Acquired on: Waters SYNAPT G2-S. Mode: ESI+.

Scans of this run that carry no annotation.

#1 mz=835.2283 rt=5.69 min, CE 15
	(147.0672, 490)
	(148.0654, 329)
	(207.0352, 295)
	(221.0856, 990)
	(222.0821, 270)
	(266.9965, 252)
	(281.0491, 627)
	(281.0551, 416)
	(283.0473, 474)
	(327.9643, 300)
	(341.0142, 269)
	(355.0662, 543)
	(356.0742, 255)
	(357.0675, 1000)
	(358.0673, 567)
	(402.9843, 359)
	(417.0368, 310)
	(835.2370, 367)

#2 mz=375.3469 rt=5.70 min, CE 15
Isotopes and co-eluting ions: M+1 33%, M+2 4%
	(123.0969, 94)
	(135.0794, 62)
	(156.1427, 108)
	(161.0129, 76)
	(161.0871, 87)
	(163.0887, 104)
	(166.1385, 87)
	(209.1100, 76)
	(236.2127, 333)
	(239.2357, 87)
	(240.2703, 281)
	(256.2348, 101)
	(266.2833, 69)
	(285.2988, 76)
	(302.1389, 97)
	(329.3929, 156)
	(358.8340, 66)
	(375.3434, 1000)

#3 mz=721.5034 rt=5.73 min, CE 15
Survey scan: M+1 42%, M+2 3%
	(150.0584, 540)
	(158.2063, 1000)
	(184.0704, 360)
	(226.0043, 360)
	(254.9070, 300)
	(266.2520, 290)
	(277.8221, 510)
	(313.0966, 290)
	(326.3080, 300)
	(403.1872, 420)
	(425.5114, 400)
	(484.7351, 380)
	(571.3876, 380)
	(621.5449, 320)
	(642.7915, 350)
	(690.0231, 310)
	(705.6918, 310)
	(709.5813, 450)

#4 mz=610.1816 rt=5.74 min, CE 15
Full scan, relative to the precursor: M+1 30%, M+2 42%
	(172.9202, 432)
	(221.0843, 922)
	(223.0670, 165)
	(265.0170, 300)
	(266.9981, 1000)
	(267.9957, 261)
	(268.0059, 176)
	(268.9938, 166)
	(281.0454, 319)
	(281.0535, 539)
	(282.0519, 366)
	(283.2609, 148)
	(327.9669, 210)
	(355.0641, 937)
	(355.0714, 811)
	(356.0714, 716)
	(357.0735, 185)
	(400.9768, 147)

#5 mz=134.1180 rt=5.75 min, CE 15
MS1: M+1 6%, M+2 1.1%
	(105.9486, 228)
	(117.0287, 123)
	(134.1192, 1000)

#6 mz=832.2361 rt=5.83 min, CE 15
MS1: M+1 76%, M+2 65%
	(147.0663, 91)
	(207.0325, 259)
	(221.0832, 616)
	(222.0880, 105)
	(266.9996, 245)
	(267.9970, 105)
	(281.0508, 684)
	(282.0539, 143)
	(326.9633, 112)
	(341.0113, 113)
	(341.0194, 186)
	(355.0696, 1000)
	(356.0671, 182)
	(356.0770, 91)
	(357.0661, 86)
	(400.9839, 127)
	(415.0379, 85)
	(832.2288, 145)

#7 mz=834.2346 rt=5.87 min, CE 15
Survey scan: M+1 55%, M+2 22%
	(147.0661, 230)
	(207.0349, 295)
	(221.0835, 385)
	(266.9960, 267)
	(267.9952, 222)
	(281.0514, 853)
	(282.0484, 386)
	(283.0472, 361)
	(326.9667, 246)
	(341.0167, 176)
	(342.0202, 260)
	(355.0665, 730)
	(355.0758, 174)
	(356.0684, 1000)
	(357.0646, 383)
	(357.0735, 201)
	(416.0400, 163)
	(834.2410, 201)

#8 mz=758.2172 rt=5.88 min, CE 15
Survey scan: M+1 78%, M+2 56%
	(147.0669, 250)
	(149.0442, 91)
	(207.0320, 159)
	(221.0836, 276)
	(266.9992, 145)
	(281.0509, 1000)
	(282.0445, 112)
	(282.0538, 122)
	(283.0496, 134)
	(326.9648, 128)
	(341.0157, 402)
	(342.0183, 153)
	(355.0695, 145)
	(415.0323, 127)
	(417.0310, 98)
	(429.0837, 121)
	(504.1030, 94)
	(758.2096, 89)

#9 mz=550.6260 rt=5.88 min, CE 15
	(114.1032, 30)
	(114.8924, 26)
	(157.1108, 29)
	(237.0885, 31)
	(247.0745, 33)
	(265.0863, 54)
	(291.0636, 36)
	(298.3443, 52)
	(386.9276, 27)
	(421.1849, 54)
	(439.2077, 24)
	(509.2937, 30)
	(510.2906, 38)
	(520.0704, 40)
	(533.3555, 20)
	(534.2674, 24)
	(534.2859, 78)
	(550.6276, 1000)

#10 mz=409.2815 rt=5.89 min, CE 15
	(119.0845, 615)
	(123.1159, 308)
	(180.1792, 331)
	(188.9908, 367)
	(217.2545, 390)
	(240.2691, 367)
	(241.1608, 509)
	(254.1364, 260)
	(257.0114, 331)
	(268.2632, 1000)
	(268.2703, 244)
	(306.2028, 473)
	(327.0753, 433)
	(327.0814, 301)
	(351.2004, 237)
	(367.3326, 225)
	(393.3446, 225)
	(409.2828, 473)

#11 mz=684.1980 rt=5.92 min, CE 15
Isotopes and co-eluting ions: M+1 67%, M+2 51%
	(147.0642, 130)
	(149.0447, 72)
	(207.0302, 156)
	(207.0347, 172)
	(221.0835, 455)
	(266.9990, 242)
	(281.0490, 281)
	(324.9887, 101)
	(341.0158, 1000)
	(342.0169, 358)
	(343.0155, 214)
	(355.0682, 268)
	(356.0716, 118)
	(357.0707, 71)
	(400.9818, 166)
	(429.0855, 352)
	(430.0905, 169)
	(431.0861, 118)

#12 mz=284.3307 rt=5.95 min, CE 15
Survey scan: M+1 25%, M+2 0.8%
	(124.0094, 49)
	(135.0908, 50)
	(147.0522, 64)
	(161.0816, 49)
	(170.1530, 77)
	(178.1238, 44)
	(182.0699, 57)
	(187.1326, 77)
	(188.1266, 55)
	(211.1070, 46)
	(226.1392, 73)
	(240.1483, 51)
	(267.0014, 44)
	(267.0301, 55)
	(267.9952, 46)
	(268.2230, 53)
	(284.3264, 589)
	(284.3338, 1000)

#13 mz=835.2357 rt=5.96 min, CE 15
	(147.0638, 228)
	(221.0832, 661)
	(222.0825, 198)
	(223.0789, 208)
	(266.9965, 183)
	(268.9919, 248)
	(281.0481, 688)
	(281.0573, 228)
	(282.0479, 275)
	(283.0463, 362)
	(341.0179, 234)
	(343.0219, 182)
	(355.0650, 368)
	(355.0715, 473)
	(356.0653, 466)
	(356.0757, 194)
	(357.0660, 1000)
	(835.2366, 261)

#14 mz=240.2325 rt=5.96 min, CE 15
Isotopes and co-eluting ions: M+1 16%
	(108.0322, 377)
	(109.0734, 1000)
	(113.1172, 561)
	(119.0872, 849)
	(132.0422, 432)
	(134.0723, 453)
	(135.0933, 491)
	(150.1022, 434)
	(166.0673, 868)
	(172.0618, 623)
	(180.9423, 377)
	(181.1669, 887)
	(183.0786, 774)
	(184.0956, 340)
	(185.1051, 415)
	(187.1476, 430)
	(221.1685, 358)
	(222.0823, 434)

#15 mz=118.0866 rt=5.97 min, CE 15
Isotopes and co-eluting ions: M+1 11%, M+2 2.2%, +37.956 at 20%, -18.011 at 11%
	(118.0881, 1000)
	(118.5838, 231)

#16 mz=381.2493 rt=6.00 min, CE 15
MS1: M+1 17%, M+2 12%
	(122.1394, 62)
	(130.0632, 57)
	(211.8889, 134)
	(240.2262, 128)
	(240.2347, 78)
	(241.2387, 67)
	(242.2878, 86)
	(267.2015, 64)
	(271.9929, 70)
	(310.2263, 73)
	(316.2409, 52)
	(321.3409, 1000)
	(324.3250, 73)
	(324.9908, 57)
	(342.0085, 75)
	(374.1728, 100)
	(374.7133, 59)
	(381.2531, 201)

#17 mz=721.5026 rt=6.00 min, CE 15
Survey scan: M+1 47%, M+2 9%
	(177.1111, 615)
	(189.9657, 558)
	(236.1507, 866)
	(319.1839, 711)
	(334.2944, 961)
	(425.3798, 615)
	(454.7906, 750)
	(485.2595, 539)
	(499.3662, 692)
	(531.2287, 1000)
	(547.1100, 808)
	(579.4559, 731)
	(610.7525, 731)
	(635.1783, 539)
	(695.2112, 885)
	(695.5858, 789)
	(700.7383, 731)
	(721.5108, 889)

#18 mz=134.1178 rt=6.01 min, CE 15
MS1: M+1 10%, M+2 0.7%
	(110.0621, 1000)
	(120.0791, 385)
	(134.1170, 1000)

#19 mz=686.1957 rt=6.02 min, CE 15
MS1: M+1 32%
	(147.0640, 418)
	(207.0331, 677)
	(222.0873, 295)
	(223.0838, 318)
	(267.0001, 352)
	(268.9930, 297)
	(281.0501, 490)
	(282.0522, 305)
	(283.0472, 252)
	(341.0185, 367)
	(342.0163, 1000)
	(343.0071, 225)
	(343.0178, 636)
	(355.0682, 397)
	(356.0735, 466)
	(357.0764, 244)
	(430.0819, 221)
	(431.0826, 454)

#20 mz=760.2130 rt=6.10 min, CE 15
	(147.0657, 525)
	(208.0314, 137)
	(221.0844, 490)
	(267.9973, 194)
	(281.0491, 1000)
	(282.0501, 738)
	(283.0476, 701)
	(327.9621, 184)
	(341.0149, 549)
	(342.0166, 311)
	(343.0133, 397)
	(355.0709, 141)
	(416.0345, 115)
	(417.0331, 220)
	(429.0848, 113)
	(430.0840, 153)
	(504.1093, 140)
	(760.2048, 164)

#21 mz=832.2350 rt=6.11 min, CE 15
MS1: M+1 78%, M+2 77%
	(147.0656, 167)
	(207.0325, 166)
	(221.0843, 488)
	(222.0848, 109)
	(266.9984, 327)
	(281.0518, 620)
	(282.0536, 256)
	(299.0580, 81)
	(326.9642, 82)
	(328.9710, 82)
	(341.0159, 297)
	(342.0189, 185)
	(355.0686, 1000)
	(356.0688, 304)
	(357.0659, 260)
	(400.9810, 115)
	(415.0342, 81)
	(832.2273, 107)

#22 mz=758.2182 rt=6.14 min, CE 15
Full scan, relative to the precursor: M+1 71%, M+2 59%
	(147.0664, 258)
	(149.0434, 66)
	(207.0320, 260)
	(221.0821, 383)
	(281.0506, 1000)
	(282.0500, 202)
	(283.0461, 150)
	(326.9657, 162)
	(341.0152, 316)
	(341.0216, 200)
	(342.0161, 149)
	(343.0164, 104)
	(355.0699, 194)
	(355.9250, 340)
	(415.0355, 159)
	(429.0855, 207)
	(429.0933, 75)
	(758.2256, 89)

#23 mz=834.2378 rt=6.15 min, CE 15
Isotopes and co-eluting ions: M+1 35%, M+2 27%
	(147.0678, 193)
	(207.0321, 476)
	(221.0832, 672)
	(222.0880, 446)
	(266.9939, 190)
	(267.0013, 448)
	(268.9980, 259)
	(281.0488, 649)
	(281.0575, 217)
	(282.0436, 232)
	(283.0498, 275)
	(327.9665, 224)
	(341.0171, 258)
	(342.0177, 241)
	(355.0695, 1000)
	(356.0661, 909)
	(357.0640, 479)
	(834.2332, 571)

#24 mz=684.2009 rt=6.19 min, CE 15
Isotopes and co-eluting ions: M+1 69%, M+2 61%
	(147.0652, 170)
	(207.0319, 473)
	(221.0810, 221)
	(221.0869, 204)
	(222.0870, 96)
	(267.0016, 292)
	(267.9981, 104)
	(281.0490, 153)
	(324.9824, 158)
	(341.0161, 1000)
	(342.0112, 129)
	(342.0199, 148)
	(343.0096, 104)
	(355.0674, 260)
	(400.9795, 125)
	(429.0876, 463)
	(430.0860, 186)
	(431.0884, 134)

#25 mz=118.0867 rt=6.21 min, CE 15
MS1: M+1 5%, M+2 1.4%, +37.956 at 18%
	(117.0622, 1000)

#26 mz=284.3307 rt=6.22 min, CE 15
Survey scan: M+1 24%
	(100.0720, 45)
	(105.0698, 43)
	(133.0739, 80)
	(161.1122, 74)
	(162.9706, 66)
	(174.1264, 47)
	(191.9741, 96)
	(196.1007, 47)
	(199.0715, 45)
	(210.0912, 70)
	(215.1496, 62)
	(222.1119, 51)
	(226.2184, 55)
	(231.1064, 62)
	(238.1087, 68)
	(257.1065, 45)
	(284.3268, 542)
	(284.3336, 1000)

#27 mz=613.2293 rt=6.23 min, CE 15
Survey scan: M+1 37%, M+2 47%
	(178.0227, 79)
	(193.0494, 63)
	(195.0489, 49)
	(281.0518, 44)
	(356.0671, 51)
	(397.0927, 36)
	(424.0970, 46)
	(440.1026, 56)
	(459.1159, 36)
	(483.1020, 104)
	(485.1199, 39)
	(492.0626, 57)
	(553.1909, 36)
	(556.2051, 38)
	(573.2105, 39)
	(596.2067, 38)
	(598.2102, 39)
	(613.2296, 1000)

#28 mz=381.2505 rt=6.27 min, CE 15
	(111.8591, 1000)
	(119.0154, 1000)
	(130.8369, 906)
	(134.8941, 773)
	(139.0883, 623)
	(195.0580, 698)
	(223.0786, 943)
	(232.1342, 698)
	(234.2568, 698)
	(240.2316, 847)
	(269.1802, 623)
	(301.0964, 755)
	(310.1460, 623)
	(312.7783, 623)
	(319.1806, 812)
	(323.2502, 888)
	(359.0160, 887)
	(368.6882, 1000)

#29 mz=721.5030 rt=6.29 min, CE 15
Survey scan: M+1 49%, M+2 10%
	(123.1150, 741)
	(139.9124, 944)
	(155.0860, 463)
	(170.1167, 500)
	(184.0668, 463)
	(185.0744, 500)
	(252.9682, 1000)
	(288.9754, 852)
	(315.1539, 593)
	(367.1904, 556)
	(404.7755, 537)
	(412.0503, 574)
	(544.8995, 519)
	(667.6794, 944)
	(696.3756, 556)
	(699.3591, 741)
	(700.3261, 593)
	(721.4934, 774)

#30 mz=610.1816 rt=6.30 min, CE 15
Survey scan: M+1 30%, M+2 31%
	(147.0648, 279)
	(149.0482, 174)
	(193.0486, 156)
	(221.0836, 881)
	(222.0819, 192)
	(266.9949, 320)
	(267.0001, 552)
	(268.0014, 207)
	(281.0497, 582)
	(282.0506, 248)
	(326.9661, 177)
	(355.0672, 1000)
	(356.0699, 285)
	(400.9789, 342)
	(401.9798, 142)
	(457.1302, 145)
	(465.0997, 177)
	(596.1990, 167)

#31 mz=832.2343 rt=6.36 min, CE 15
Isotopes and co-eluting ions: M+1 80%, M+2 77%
	(147.0658, 219)
	(207.0315, 211)
	(221.0777, 78)
	(221.0833, 356)
	(222.0834, 102)
	(266.9995, 391)
	(268.0036, 67)
	(281.0455, 204)
	(281.0521, 686)
	(282.0525, 184)
	(283.0468, 99)
	(326.9663, 184)
	(341.0180, 285)
	(342.0146, 122)
	(355.0682, 1000)
	(356.0681, 281)
	(357.0655, 247)
	(400.9822, 139)

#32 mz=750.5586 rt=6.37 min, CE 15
	(123.0832, 26)
	(126.1254, 25)
	(135.1180, 34)
	(189.9699, 33)
	(214.1423, 32)
	(311.0662, 25)
	(340.2034, 25)
	(420.2693, 35)
	(461.1816, 41)
	(531.0512, 26)
	(624.9524, 29)
	(627.7256, 25)
	(642.9518, 27)
	(658.4408, 26)
	(725.7582, 26)
	(744.8947, 48)
	(748.5400, 27)
	(750.5621, 1000)

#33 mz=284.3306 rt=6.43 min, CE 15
	(100.0758, 80)
	(110.0600, 48)
	(155.1209, 52)
	(190.1464, 42)
	(191.1429, 42)
	(198.1192, 48)
	(206.9948, 58)
	(223.0251, 37)
	(227.0839, 42)
	(229.1156, 67)
	(230.1240, 38)
	(241.2332, 48)
	(250.9651, 77)
	(254.1014, 43)
	(259.1305, 43)
	(265.0155, 38)
	(270.2014, 58)
	(284.3309, 1000)

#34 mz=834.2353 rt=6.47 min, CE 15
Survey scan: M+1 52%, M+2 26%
	(207.0364, 138)
	(208.0331, 141)
	(221.0843, 517)
	(222.0855, 114)
	(223.0864, 136)
	(251.9679, 111)
	(267.0007, 167)
	(267.9991, 183)
	(281.0515, 1000)
	(282.0495, 587)
	(283.0492, 222)
	(341.0183, 114)
	(355.0630, 182)
	(355.0703, 440)
	(356.0709, 475)
	(357.0637, 462)
	(429.0809, 150)
	(834.2454, 282)

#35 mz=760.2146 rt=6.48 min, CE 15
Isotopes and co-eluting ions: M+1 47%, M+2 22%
	(147.0675, 177)
	(149.0447, 156)
	(207.0298, 314)
	(221.0852, 314)
	(281.0461, 483)
	(281.0517, 1000)
	(282.0425, 139)
	(282.0529, 512)
	(283.0414, 180)
	(283.0485, 465)
	(327.9663, 167)
	(341.0128, 171)
	(341.0221, 212)
	(342.0166, 229)
	(343.0111, 220)
	(355.0693, 267)
	(415.0359, 150)
	(431.0876, 144)

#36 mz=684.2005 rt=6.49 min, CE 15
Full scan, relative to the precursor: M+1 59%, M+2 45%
	(147.0658, 255)
	(207.0315, 299)
	(208.0362, 110)
	(221.0841, 236)
	(266.9979, 227)
	(281.0493, 148)
	(281.0546, 88)
	(283.0495, 69)
	(326.9694, 81)
	(341.0154, 1000)
	(342.0164, 280)
	(355.0684, 181)
	(357.0636, 77)
	(400.9836, 77)
	(429.0886, 395)
	(430.0873, 133)
	(431.0879, 98)
	(684.2023, 142)

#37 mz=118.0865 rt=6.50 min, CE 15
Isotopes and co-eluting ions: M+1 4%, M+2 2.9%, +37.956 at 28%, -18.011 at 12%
	(101.0753, 564)
	(102.0913, 1000)
	(103.0519, 641)

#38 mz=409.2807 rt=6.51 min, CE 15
	(108.0812, 299)
	(144.0778, 222)
	(176.8761, 248)
	(196.1058, 312)
	(253.1512, 237)
	(262.1063, 349)
	(268.2610, 948)
	(268.2661, 1000)
	(284.7708, 262)
	(287.1434, 561)
	(297.1933, 224)
	(303.6995, 324)
	(335.2568, 424)
	(342.0926, 237)
	(347.2964, 224)
	(383.3365, 287)
	(390.7753, 386)
	(409.2787, 499)

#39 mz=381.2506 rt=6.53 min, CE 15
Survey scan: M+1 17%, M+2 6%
	(153.0925, 581)
	(160.1144, 693)
	(196.1121, 516)
	(215.8459, 516)
	(227.0510, 645)
	(233.0081, 661)
	(242.1053, 677)
	(280.0672, 516)
	(295.1636, 515)
	(297.9663, 516)
	(313.6655, 855)
	(330.1241, 693)
	(338.2137, 1000)
	(340.3173, 516)
	(341.0108, 548)
	(343.2335, 791)
	(353.9968, 629)
	(365.1705, 548)

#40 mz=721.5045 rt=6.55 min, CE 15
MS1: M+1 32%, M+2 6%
	(184.1552, 836)
	(211.1548, 983)
	(238.8551, 410)
	(255.2291, 459)
	(299.1444, 541)
	(306.9245, 508)
	(310.9529, 443)
	(366.8131, 639)
	(439.4786, 1000)
	(450.9227, 475)
	(475.1483, 524)
	(546.6932, 639)
	(582.3658, 639)
	(583.0579, 508)
	(628.9699, 885)
	(629.6927, 574)
	(644.3879, 590)
	(676.3735, 475)

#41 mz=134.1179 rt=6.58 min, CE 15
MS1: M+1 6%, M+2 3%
	(103.0557, 786)
	(106.0656, 1000)
	(134.1171, 705)

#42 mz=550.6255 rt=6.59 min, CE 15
	(183.0874, 47)
	(194.0752, 39)
	(263.0771, 51)
	(265.0828, 38)
	(265.0906, 37)
	(266.0915, 45)
	(282.1823, 37)
	(291.0706, 65)
	(296.3217, 33)
	(298.3454, 257)
	(299.3513, 88)
	(338.3380, 41)
	(404.1558, 35)
	(474.3524, 36)
	(506.4449, 59)
	(534.2760, 56)
	(550.6178, 474)
	(550.6296, 1000)

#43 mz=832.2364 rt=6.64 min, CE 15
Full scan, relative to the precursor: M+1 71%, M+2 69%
	(147.0648, 158)
	(207.0295, 83)
	(221.0836, 462)
	(222.0840, 95)
	(266.9996, 344)
	(268.9941, 51)
	(281.0503, 578)
	(282.0492, 214)
	(283.0483, 75)
	(326.9631, 66)
	(341.0177, 292)
	(342.0212, 79)
	(355.0683, 1000)
	(356.0676, 173)
	(356.0769, 84)
	(357.0677, 170)
	(429.0920, 53)
	(832.2284, 61)

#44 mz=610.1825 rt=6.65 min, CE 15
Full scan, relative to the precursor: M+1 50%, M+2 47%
	(147.0629, 290)
	(221.0848, 578)
	(221.9823, 167)
	(222.0869, 341)
	(255.2361, 250)
	(265.0207, 177)
	(266.9911, 225)
	(266.9991, 775)
	(267.9948, 338)
	(281.0528, 634)
	(283.2640, 246)
	(326.9625, 201)
	(355.0682, 1000)
	(355.0779, 748)
	(356.0654, 193)
	(356.0754, 273)
	(357.0649, 211)
	(400.9848, 284)

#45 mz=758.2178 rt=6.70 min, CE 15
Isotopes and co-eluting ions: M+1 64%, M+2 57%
	(147.0652, 415)
	(207.0352, 171)
	(208.0346, 116)
	(221.0840, 369)
	(266.9978, 184)
	(281.0505, 1000)
	(282.0509, 279)
	(283.0504, 219)
	(326.9599, 108)
	(341.0116, 188)
	(341.0179, 420)
	(342.0175, 217)
	(355.0716, 137)
	(415.0350, 232)
	(416.0345, 116)
	(429.0835, 225)
	(430.0919, 118)
	(504.1067, 135)

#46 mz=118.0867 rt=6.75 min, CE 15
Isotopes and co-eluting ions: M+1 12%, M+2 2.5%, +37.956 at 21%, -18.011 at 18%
	(103.8590, 1000)
	(107.9227, 479)
	(118.0848, 252)
	(118.0888, 769)

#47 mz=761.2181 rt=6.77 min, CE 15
	(147.0661, 332)
	(207.0335, 669)
	(221.0827, 203)
	(281.0521, 1000)
	(282.0535, 228)
	(283.0475, 254)
	(284.0465, 302)
	(328.9669, 199)
	(341.0181, 316)
	(342.0186, 212)
	(343.0120, 182)
	(343.0189, 223)
	(343.0260, 170)
	(344.0154, 192)
	(357.0695, 271)
	(418.0294, 161)
	(622.4000, 231)
	(761.2130, 313)

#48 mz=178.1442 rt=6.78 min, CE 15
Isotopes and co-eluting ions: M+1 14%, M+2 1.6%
	(102.0959, 130)
	(103.9571, 181)
	(109.0656, 102)
	(120.9853, 65)
	(123.0624, 102)
	(125.1080, 70)
	(137.0870, 93)
	(145.0378, 1000)
	(162.0901, 135)
	(163.0868, 107)
	(163.1017, 121)
	(165.1345, 228)
	(178.1457, 74)

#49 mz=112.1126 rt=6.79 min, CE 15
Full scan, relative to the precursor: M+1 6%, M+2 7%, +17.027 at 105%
	(111.4475, 1000)

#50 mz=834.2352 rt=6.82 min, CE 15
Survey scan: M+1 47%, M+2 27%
	(147.0658, 278)
	(149.0468, 131)
	(207.0310, 131)
	(221.0849, 757)
	(222.0835, 140)
	(266.9984, 408)
	(267.9984, 147)
	(281.0507, 1000)
	(282.0497, 382)
	(283.0479, 371)
	(341.0209, 142)
	(342.0133, 198)
	(355.0682, 767)
	(356.0601, 184)
	(356.0719, 432)
	(357.0606, 145)
	(357.0695, 325)
	(834.2416, 375)

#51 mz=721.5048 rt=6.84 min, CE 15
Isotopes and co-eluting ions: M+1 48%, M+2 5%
	(111.1186, 617)
	(116.0709, 517)
	(132.1020, 533)
	(137.0924, 533)
	(226.1852, 417)
	(310.3071, 500)
	(313.1897, 533)
	(326.9319, 483)
	(368.8111, 467)
	(392.8260, 400)
	(530.0997, 500)
	(533.2773, 533)
	(562.2177, 433)
	(563.3745, 450)
	(661.2684, 550)
	(679.3810, 450)
	(686.2921, 483)
	(696.2800, 1000)

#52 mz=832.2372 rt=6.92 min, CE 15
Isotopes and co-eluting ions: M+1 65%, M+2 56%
	(147.0664, 154)
	(207.0302, 282)
	(221.0834, 567)
	(266.9987, 475)
	(267.9996, 101)
	(281.0514, 1000)
	(282.0484, 198)
	(283.0458, 169)
	(326.9622, 85)
	(341.0162, 421)
	(355.0632, 541)
	(355.0706, 719)
	(356.0702, 459)
	(357.0698, 184)
	(400.9838, 168)
	(429.0937, 135)
	(808.5812, 72)
	(832.2286, 109)

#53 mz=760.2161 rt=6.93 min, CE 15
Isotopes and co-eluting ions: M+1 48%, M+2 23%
	(147.0656, 655)
	(207.0317, 523)
	(222.0858, 296)
	(266.9995, 369)
	(281.0474, 1000)
	(281.0542, 628)
	(282.0456, 549)
	(282.0587, 322)
	(283.0509, 881)
	(326.9670, 368)
	(341.0100, 234)
	(341.0178, 300)
	(342.0183, 421)
	(343.0188, 517)
	(355.0680, 377)
	(415.0358, 262)
	(505.0970, 325)
	(760.2166, 377)

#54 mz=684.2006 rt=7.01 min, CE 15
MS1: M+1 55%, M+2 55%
	(147.0679, 131)
	(207.0274, 99)
	(207.0337, 376)
	(208.0368, 101)
	(221.0829, 544)
	(222.0855, 109)
	(266.9991, 242)
	(281.0501, 440)
	(324.9849, 174)
	(341.0170, 1000)
	(342.0175, 201)
	(355.0684, 270)
	(356.0691, 159)
	(400.9882, 125)
	(401.9847, 99)
	(429.0802, 108)
	(429.0915, 391)
	(430.0866, 229)

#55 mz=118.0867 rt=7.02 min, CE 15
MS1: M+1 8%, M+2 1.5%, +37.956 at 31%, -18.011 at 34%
	(117.0750, 417)
	(118.0847, 691)
	(118.0898, 1000)

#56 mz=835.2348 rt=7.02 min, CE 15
	(147.0668, 234)
	(221.0845, 708)
	(222.0847, 426)
	(224.0822, 219)
	(267.9968, 288)
	(268.9985, 258)
	(281.0453, 224)
	(281.0514, 526)
	(282.0463, 302)
	(282.0543, 255)
	(283.0457, 1000)
	(355.0671, 941)
	(355.0782, 233)
	(356.0669, 702)
	(357.0612, 267)
	(357.0686, 445)
	(358.0684, 287)
	(835.2303, 322)

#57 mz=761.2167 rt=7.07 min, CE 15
	(207.0311, 170)
	(221.0844, 343)
	(268.9942, 103)
	(281.0504, 1000)
	(282.0437, 207)
	(282.0504, 610)
	(283.0503, 354)
	(324.9832, 102)
	(341.0176, 169)
	(341.0253, 109)
	(342.0196, 148)
	(343.0151, 291)
	(355.0693, 125)
	(357.0594, 102)
	(419.0244, 100)
	(433.0821, 112)
	(505.0997, 147)
	(761.2092, 135)

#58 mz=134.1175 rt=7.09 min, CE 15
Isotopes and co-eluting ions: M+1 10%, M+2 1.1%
	(117.0678, 406)
	(118.0741, 391)
	(118.8465, 435)
	(124.9969, 275)
	(129.1550, 507)
	(129.9598, 261)
	(134.1161, 1000)

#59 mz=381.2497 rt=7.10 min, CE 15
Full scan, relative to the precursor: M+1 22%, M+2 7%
	(121.0670, 876)
	(124.0758, 382)
	(166.0644, 429)
	(211.1766, 477)
	(211.1844, 676)
	(231.1207, 336)
	(240.2328, 728)
	(241.2436, 522)
	(275.9337, 550)
	(324.3292, 606)
	(324.9898, 345)
	(338.3056, 364)
	(340.0745, 541)
	(341.0254, 517)
	(362.3809, 364)
	(365.3481, 644)
	(369.1028, 373)
	(381.2515, 1000)

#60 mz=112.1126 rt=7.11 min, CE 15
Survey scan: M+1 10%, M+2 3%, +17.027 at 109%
	(106.5837, 1000)
